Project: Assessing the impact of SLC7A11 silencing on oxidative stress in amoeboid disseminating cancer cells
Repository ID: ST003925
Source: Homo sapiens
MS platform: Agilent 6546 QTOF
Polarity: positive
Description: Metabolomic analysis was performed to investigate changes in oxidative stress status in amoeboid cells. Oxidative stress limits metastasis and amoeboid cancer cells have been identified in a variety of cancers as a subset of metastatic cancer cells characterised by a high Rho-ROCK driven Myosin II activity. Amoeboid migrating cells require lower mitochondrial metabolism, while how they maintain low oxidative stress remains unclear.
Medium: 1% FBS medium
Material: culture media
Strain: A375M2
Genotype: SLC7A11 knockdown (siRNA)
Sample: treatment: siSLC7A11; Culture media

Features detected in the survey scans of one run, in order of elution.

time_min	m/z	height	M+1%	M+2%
15.98	102.090	9.8e3	-	-
16.00	389.180	7.1e3	-	-
16.00	342.369	7.1e3	-	-
16.02	563.370	1.3e4	29	-
16.02	402.317	7.3e3	-	-
16.02	554.591	6.4e3	41	-
16.03	296.179	7.8e3	-	-
16.03	363.294	7.7e3	-	-
16.03	261.127	5.5e3	-	-
16.05	273.106	2.1e4	20	-
16.05	472.298	6.6e3	-	-
16.07	341.385	1.3e4	27	-
16.08	247.128	2.8e4	16	-
16.08	326.374	1.4e4	34	-
16.10	305.169	6.5e3	-	-
16.10	288.919	5.9e3	-	-
16.15	277.249	2.2e4	29	-
16.17	789.240	7.7e3	34	-
16.18	664.193	7.0e3	-	-
16.22	538.246	9.2e3	47	-
16.25	271.185	1.1e4	-	-
16.27	486.162	7.4e3	-	-
16.28	773.266	3.6e4	44	-
16.28	455.220	1.4e4	32	-
16.32	353.226	1.0e4	33	-
16.35	340.354	8.0e3	-	-
16.37	265.102	1.6e4	19	-
16.37	329.313	7.3e3	-	-
16.38	339.150	2.1e4	20	-
16.38	333.133	7.7e3	-	-
16.40	262.140	7.4e3	-	-
16.42	309.127	2.7e4	21	-
16.42	277.177	1.4e4	23	-
16.42	342.369	7.3e3	-	-
16.45	253.261	3.7e4	17	-
16.45	648.221	6.8e3	40	-
16.45	554.592	6.4e3	-	-
16.48	337.122	2.4e4	22	-
16.48	301.253	5.6e3	-	-
16.50	409.142	6.9e3	-	-
